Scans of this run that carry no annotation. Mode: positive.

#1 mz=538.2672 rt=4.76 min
147.119 264
148.007 999
159.116 259
189.165 253
203.180 247
277.173 319
337.244 327
484.248 288
503.243 265
520.253 405

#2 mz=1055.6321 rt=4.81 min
462.267 213
464.282 708
465.285 288
480.274 202
502.296 834
503.304 387
520.307 999
521.311 298
522.288 370
538.308 232

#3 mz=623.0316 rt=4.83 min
271.205 346
393.969 217
413.975 156
415.972 162
455.988 206
475.993 227
477.990 395
540.006 999
558.017 343
623.032 986

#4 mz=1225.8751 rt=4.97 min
355.261 74
373.272 999
374.276 263
375.279 35
391.282 76
799.572 66
800.577 33
817.582 170
818.586 90
819.589 24

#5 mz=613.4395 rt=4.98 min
207.139 39
245.155 46
247.169 71
261.185 46
337.252 48
355.261 543
356.265 127
373.271 999
374.277 239
375.279 43

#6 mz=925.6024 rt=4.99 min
337.250 356
355.262 403
373.272 999
374.272 287
462.266 989
463.275 395
464.273 182
480.276 879
481.285 381
498.285 182

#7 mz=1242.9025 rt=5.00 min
373.273 999
374.277 263
391.286 138
426.321 458
427.326 109
431.274 90
498.286 92
536.331 159
817.589 251
818.592 132

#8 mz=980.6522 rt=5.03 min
373.282 72
393.312 217
394.318 65
516.309 76
518.329 725
519.329 260
534.318 165
536.339 999
537.345 334
538.333 93

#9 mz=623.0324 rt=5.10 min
271.206 635
289.215 227
393.970 232
415.973 153
455.988 212
475.993 232
477.990 390
540.005 999
558.015 371
623.032 954

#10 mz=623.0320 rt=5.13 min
271.206 189
393.972 263
413.975 162
455.990 192
475.993 229
477.988 421
540.006 952
541.011 136
558.018 338
623.032 999

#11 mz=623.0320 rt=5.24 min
393.970 207
413.977 143
415.972 130
455.989 161
475.994 237
477.988 395
540.006 958
541.009 113
558.017 326
623.031 999

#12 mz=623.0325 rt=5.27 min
393.969 190
413.977 126
415.973 142
455.986 167
475.993 205
477.987 414
540.006 987
541.006 121
558.017 323
623.030 999

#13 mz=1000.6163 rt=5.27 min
337.252 183
462.264 553
463.270 179
464.276 128
466.299 999
467.303 282
480.274 557
481.281 151
498.285 80
506.296 83

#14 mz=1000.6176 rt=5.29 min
337.252 308
462.267 760
463.270 279
464.280 266
466.297 999
467.295 330
468.299 126
480.280 581
481.276 161
506.285 205

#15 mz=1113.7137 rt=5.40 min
383.330 134
385.344 290
401.340 214
462.261 95
463.284 245
481.296 999
482.303 277
543.366 98
561.378 337
562.383 137

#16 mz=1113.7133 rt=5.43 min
385.349 241
401.349 190
462.267 236
463.286 336
464.283 199
480.272 226
481.292 999
482.296 349
561.380 280
562.383 162

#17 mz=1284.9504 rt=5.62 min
387.288 999
388.291 261
405.298 250
406.303 71
423.309 195
424.313 54
440.336 285
441.339 80
845.616 188
846.619 110

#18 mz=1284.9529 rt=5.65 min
369.276 60
387.290 999
388.289 264
405.300 226
406.304 115
423.313 171
440.336 246
661.393 58
845.613 122
846.621 89

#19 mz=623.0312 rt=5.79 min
289.942 123
393.972 233
413.973 165
415.973 143
455.987 252
475.992 245
477.990 389
540.007 952
558.020 363
623.030 999

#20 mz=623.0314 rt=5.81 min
393.969 213
413.980 114
415.970 144
455.991 146
475.990 185
477.987 344
540.005 999
541.003 115
558.015 315
623.031 941

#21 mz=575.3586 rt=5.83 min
133.101 151
141.019 288
173.098 162
201.127 282
213.132 168
245.229 225
255.178 229
381.312 999
382.319 343
573.284 310

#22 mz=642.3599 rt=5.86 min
140.071 119
152.073 108
170.084 136
188.092 409
206.099 105
220.036 107
339.288 999
340.292 219
540.303 120
558.315 174

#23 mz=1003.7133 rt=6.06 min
104.110 611
184.074 562
482.278 88
482.360 999
483.360 310
504.344 250
522.354 977
523.349 307
544.336 122
1003.716 107

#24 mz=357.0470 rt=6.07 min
105.072 85
268.980 116
285.010 233
324.985 180
341.018 108
342.013 79
342.943 105
342.995 999
343.994 337
344.990 175

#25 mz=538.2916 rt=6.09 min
102.056 578
148.004 720
184.075 180
198.066 103
339.289 999
340.297 261
413.259 108
484.248 196
502.268 103
520.260 139

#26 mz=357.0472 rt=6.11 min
121.068 999
165.092 684
227.126 515
228.126 151
233.189 301
285.006 203
324.981 214
340.352 293
343.001 626
343.997 238

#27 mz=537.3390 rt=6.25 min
102.060 49
104.112 140
148.006 285
184.074 974
185.077 66
413.261 81
484.247 73
502.257 50
520.279 80
537.338 999

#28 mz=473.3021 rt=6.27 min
99.059 401
135.119 98
145.063 880
265.254 74
278.285 82
306.279 261
334.271 999
335.275 250
391.296 103
409.302 257

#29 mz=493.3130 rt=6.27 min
104.110 554
125.001 130
147.119 35
155.014 37
184.075 999
425.336 36
431.194 42
431.285 565
432.290 110
493.312 787

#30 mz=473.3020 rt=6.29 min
99.059 315
109.105 73
135.119 116
145.064 687
265.256 97
306.278 213
334.271 999
335.280 225
391.293 119
409.304 206

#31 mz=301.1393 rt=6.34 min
136.932 99
190.965 375
225.041 91
267.000 244
281.050 124
283.030 617
284.028 197
284.993 93
285.023 101
299.060 999

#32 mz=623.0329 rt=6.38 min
393.970 194
413.976 162
415.972 178
455.991 189
475.996 173
477.985 352
540.004 999
541.008 117
558.018 300
623.031 845

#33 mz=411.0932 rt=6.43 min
121.101 82
147.117 83
183.126 86
184.075 123
225.061 106
227.046 80
228.013 75
228.040 131
301.062 92
411.091 999

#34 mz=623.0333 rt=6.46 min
289.944 103
393.969 265
413.978 165
455.989 224
475.992 207
477.987 405
540.007 978
541.014 110
558.018 353
623.031 999

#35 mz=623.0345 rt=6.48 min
331.952 130
393.969 178
413.980 117
415.965 86
455.983 160
475.992 205
477.985 423
540.004 803
558.020 285
623.035 999

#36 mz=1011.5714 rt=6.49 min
335.232 245
337.249 195
460.252 999
461.254 417
462.265 801
463.269 308
480.277 855
481.279 249
498.289 185
546.343 325

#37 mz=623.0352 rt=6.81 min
165.092 999
166.096 122
393.974 78
415.971 40
455.987 51
475.989 89
477.991 132
540.006 309
558.013 84
623.033 274

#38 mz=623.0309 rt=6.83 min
165.093 999
166.094 95
393.969 104
415.973 84
455.985 87
475.994 96
477.990 187
540.007 448
558.013 110
623.031 370

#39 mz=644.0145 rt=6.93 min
199.013 87
204.093 65
317.204 67
343.201 52
467.346 999
468.353 240
469.360 285
470.364 152
471.337 61
471.380 88

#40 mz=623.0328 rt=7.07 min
331.953 135
393.969 223
413.984 125
415.971 157
455.984 143
475.992 226
477.991 336
540.006 999
558.020 502
623.035 994

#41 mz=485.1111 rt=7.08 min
184.072 66
225.059 94
226.044 53
227.042 90
263.047 62
301.057 72
302.059 53
319.110 78
375.165 68
485.111 999

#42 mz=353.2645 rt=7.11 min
125.003 229
133.072 49
166.989 41
184.074 999
185.079 124
256.263 59
262.247 40
264.267 981
265.279 184
268.954 44

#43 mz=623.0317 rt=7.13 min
351.956 97
393.966 215
413.976 159
415.970 142
455.987 222
475.995 207
477.991 411
540.006 999
558.020 355
623.036 842

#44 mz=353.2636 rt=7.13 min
124.995 120
125.005 125
184.074 999
185.074 172
256.270 54
264.224 68
264.268 600
265.265 144
268.969 59
284.999 145

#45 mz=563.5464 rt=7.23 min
104.110 152
135.120 44
184.075 999
185.081 43
245.230 51
247.236 50
258.104 56
282.271 115
560.265 96
561.265 87

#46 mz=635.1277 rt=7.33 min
121.033 78
154.084 109
165.090 155
184.072 123
341.308 119
357.217 68
358.073 54
463.214 80
633.457 54
635.128 999

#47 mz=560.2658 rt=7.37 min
98.988 61
109.068 58
109.109 51
159.121 103
184.069 101
195.005 56
253.098 55
517.312 82
520.259 54
560.261 999

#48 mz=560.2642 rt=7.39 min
95.021 62
108.091 54
120.962 73
126.028 69
194.999 73
367.330 53
397.346 50
517.269 55
517.327 225
560.264 999

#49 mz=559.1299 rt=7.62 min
223.060 18
225.037 19
226.052 11
227.033 20
288.009 12
299.062 23
300.062 11
301.061 15
357.062 22
559.128 999

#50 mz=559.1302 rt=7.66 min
122.063 22
223.051 43
224.059 22
225.061 37
226.052 24
285.007 24
287.011 23
357.066 35
415.262 23
559.129 999

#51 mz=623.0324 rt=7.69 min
331.954 138
393.966 218
413.978 155
415.970 148
455.988 183
475.990 213
477.988 317
540.006 999
558.021 310
623.033 996

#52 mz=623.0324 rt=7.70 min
331.953 140
393.971 286
413.980 156
455.987 192
475.990 294
477.982 420
540.003 999
541.001 114
558.016 311
623.030 843

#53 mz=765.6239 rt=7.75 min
184.075 282
381.249 89
381.296 359
382.301 118
385.243 43
406.343 43
407.202 49
407.310 999
408.309 285
561.249 50

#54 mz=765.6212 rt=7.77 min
184.072 305
185.072 87
381.259 104
381.302 287
405.297 50
407.309 999
408.294 114
409.322 66
465.225 51
649.369 60

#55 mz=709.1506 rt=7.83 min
125.007 29
166.925 21
184.074 999
185.080 57
186.044 24
186.070 19
213.175 21
214.112 20
310.928 21
709.152 376

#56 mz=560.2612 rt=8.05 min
109.094 29
122.068 39
184.085 29
355.258 59
356.309 32
379.255 29
433.335 31
464.661 31
558.242 40
560.264 999

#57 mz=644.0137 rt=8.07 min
153.002 96
155.020 223
156.026 48
156.973 40
167.060 42
171.016 999
172.012 110
173.011 130
391.299 366
392.310 53

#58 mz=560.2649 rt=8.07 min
135.070 36
158.959 46
285.964 36
367.192 37
495.801 37
558.240 43
560.260 999

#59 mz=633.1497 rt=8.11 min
199.024 26
223.068 18
225.059 14
285.004 12
299.068 16
301.060 20
355.073 14
357.065 25
358.063 12
633.149 999

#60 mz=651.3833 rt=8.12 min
104.994 115
116.997 64
132.984 75
159.006 75
162.998 61
184.068 104
223.016 190
452.355 73
475.337 66
651.381 999

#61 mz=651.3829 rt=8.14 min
104.995 110
116.999 159
131.015 51
132.988 112
159.001 99
184.076 308
221.000 183
223.022 187
452.357 50
651.383 999

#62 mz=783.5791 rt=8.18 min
184.074 980
185.070 46
189.024 39
281.148 45
301.143 51
393.196 58
393.297 999
394.298 202
413.265 512
414.272 168

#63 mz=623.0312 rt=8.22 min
331.952 170
393.971 334
413.976 176
415.973 223
455.985 169
475.998 234
477.987 540
540.005 999
558.023 327
623.030 979

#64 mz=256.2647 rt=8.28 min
97.104 50
158.107 51
256.264 999

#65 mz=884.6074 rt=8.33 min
135.008 14
184.073 53
200.940 16
200.956 15
266.277 15
347.101 22
538.521 15
560.255 15
882.685 14
884.611 999

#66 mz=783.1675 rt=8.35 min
146.953 48
146.987 80
184.026 35
184.071 999
200.948 60
310.928 48
599.501 50
600.571 36
723.497 35
783.161 147

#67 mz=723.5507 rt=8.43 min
125.001 45
146.985 86
184.030 76
184.074 999
185.077 104
186.075 40
540.472 129
541.477 45
542.455 51
664.439 47

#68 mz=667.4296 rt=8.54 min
225.042 409
239.095 388
285.007 242
299.060 311
311.300 251
355.065 280
359.028 999
360.028 512
361.020 244
667.430 675

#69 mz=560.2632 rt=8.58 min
122.061 44
130.087 27
184.887 51
185.055 24
218.901 25
226.955 25
242.845 29
341.302 29
558.254 42
560.261 999

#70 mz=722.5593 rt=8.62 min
146.986 30
184.074 999
378.898 30
465.217 33
540.474 78
541.461 49
542.500 58
664.467 59
666.401 34
666.470 33

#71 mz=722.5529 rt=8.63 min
184.074 875
185.067 85
203.059 38
540.408 49
540.473 70
541.487 54
542.469 54
666.488 48
719.506 72
722.554 999

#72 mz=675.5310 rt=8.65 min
158.962 45
169.994 46
184.072 999
185.077 56
200.953 323
256.262 77
336.929 46
363.880 48
499.277 41
560.264 129

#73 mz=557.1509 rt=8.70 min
158.962 999
216.894 302
216.919 441
226.949 803
257.904 256
295.092 242
346.882 267
421.049 263
555.404 309
557.154 565

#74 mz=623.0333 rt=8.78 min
393.967 174
413.970 214
415.977 217
455.988 176
475.998 316
477.986 387
540.009 999
541.008 116
558.020 289
623.033 892

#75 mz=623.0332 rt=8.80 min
331.949 188
393.967 235
415.969 174
455.982 223
475.995 284
477.982 423
540.004 999
557.991 233
558.027 337
623.028 762

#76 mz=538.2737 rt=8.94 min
142.939 55
148.005 462
200.950 181
284.331 80
359.241 87
396.254 51
413.263 126
484.249 95
520.279 61
536.610 999

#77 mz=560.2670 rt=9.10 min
158.969 128
176.029 43
176.060 58
177.014 50
200.948 92
216.906 48
218.920 140
226.953 112
558.499 73
560.266 999

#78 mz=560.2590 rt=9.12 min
158.972 87
162.010 61
162.995 50
184.891 76
200.965 51
216.921 98
218.916 64
226.938 85
310.832 50
560.257 999

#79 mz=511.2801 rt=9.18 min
142.942 999
143.940 121
160.949 75
161.130 96
202.957 69
250.920 78
256.247 124
508.489 104
508.578 195
509.576 106

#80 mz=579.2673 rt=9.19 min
142.914 38
142.940 286
147.995 27
164.922 999
166.915 72
169.986 249
184.883 42
213.967 57
216.915 27
226.949 55

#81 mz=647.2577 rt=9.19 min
142.938 384
164.921 999
166.919 134
169.988 75
216.918 88
232.878 72
232.912 539
252.874 69
511.277 83
580.300 174

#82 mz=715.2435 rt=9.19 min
142.943 273
158.962 84
164.922 999
169.990 99
210.927 67
216.929 101
226.946 86
232.908 596
252.878 85
580.295 94

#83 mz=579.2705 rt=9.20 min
142.940 214
158.963 36
164.922 999
169.922 23
169.989 225
182.930 32
184.884 38
188.000 22
213.963 26
240.978 23

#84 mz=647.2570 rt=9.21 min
142.942 193
164.923 999
166.916 77
169.985 113
216.908 70
218.925 61
232.909 475
233.916 61
580.295 91
581.307 97

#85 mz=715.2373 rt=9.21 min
142.942 67
164.923 999
169.988 69
200.958 75
213.974 101
216.928 67
232.909 687
300.894 65
497.275 94
580.298 65

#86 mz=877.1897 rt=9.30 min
200.954 202
216.920 232
336.918 223
359.056 291
433.080 300
434.081 236
467.101 339
541.121 999
542.122 351
543.112 300

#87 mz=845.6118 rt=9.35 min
158.968 74
164.934 62
200.952 189
218.925 56
226.949 237
229.979 65
352.907 57
404.910 76
560.502 93
845.613 999

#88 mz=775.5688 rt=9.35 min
158.964 153
200.954 282
216.923 122
226.951 138
227.954 82
294.942 72
336.929 151
569.379 98
581.313 65
775.573 999

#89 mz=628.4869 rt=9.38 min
158.968 190
200.951 79
216.916 75
218.923 94
226.949 177
560.261 267
560.501 999
561.266 91
561.504 401
562.497 167

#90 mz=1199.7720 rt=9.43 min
226.955 73
666.830 14
786.342 17
1197.716 46
1197.779 65
1199.776 999

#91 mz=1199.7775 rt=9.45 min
564.236 11
698.874 10
1197.666 10
1197.763 43
1199.782 999

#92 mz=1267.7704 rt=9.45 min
1199.575 116
1199.782 999
1200.515 60
1200.627 119
1200.773 811
1201.666 81
1201.797 360
1202.708 51
1202.770 99

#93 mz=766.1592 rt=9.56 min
135.008 80
158.966 301
200.951 197
216.921 120
218.915 161
226.952 999
294.923 87
560.238 81
561.268 87
766.160 265

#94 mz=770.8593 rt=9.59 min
135.008 39
158.966 263
218.923 42
226.951 999
227.948 79
270.978 42
294.935 100
362.909 125
430.918 81
768.729 51

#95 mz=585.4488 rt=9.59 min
158.962 129
176.066 64
184.888 77
216.924 78
226.945 87
243.939 100
244.979 130
529.366 133
529.402 113
585.448 999

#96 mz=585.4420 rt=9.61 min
107.974 72
135.009 100
158.962 194
175.034 87
176.058 80
177.018 80
184.891 110
226.951 269
252.884 115
585.444 999

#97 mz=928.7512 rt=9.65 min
135.006 255
158.967 355
226.947 999
294.927 336
371.102 595
420.869 336
420.916 274
422.889 322
430.919 271
488.855 404

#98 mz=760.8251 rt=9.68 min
158.965 190
184.072 132
200.947 161
216.923 502
218.922 141
226.901 81
226.953 999
352.899 131
362.912 81
420.889 127

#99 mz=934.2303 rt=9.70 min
216.923 41
226.950 207
362.920 49
430.917 47
930.228 534
931.064 103
931.226 999
932.056 60
932.227 845
934.233 259

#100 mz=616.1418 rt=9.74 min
216.924 126
241.095 151
287.015 162
299.068 125
301.067 206
356.076 126
357.066 247
358.056 130
359.062 125
616.141 999

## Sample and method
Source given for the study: animalia
MS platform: maXis
Preparation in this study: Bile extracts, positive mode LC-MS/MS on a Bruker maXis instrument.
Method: positive mode LC-MS/MS, maXis
Material: bile
Dataset: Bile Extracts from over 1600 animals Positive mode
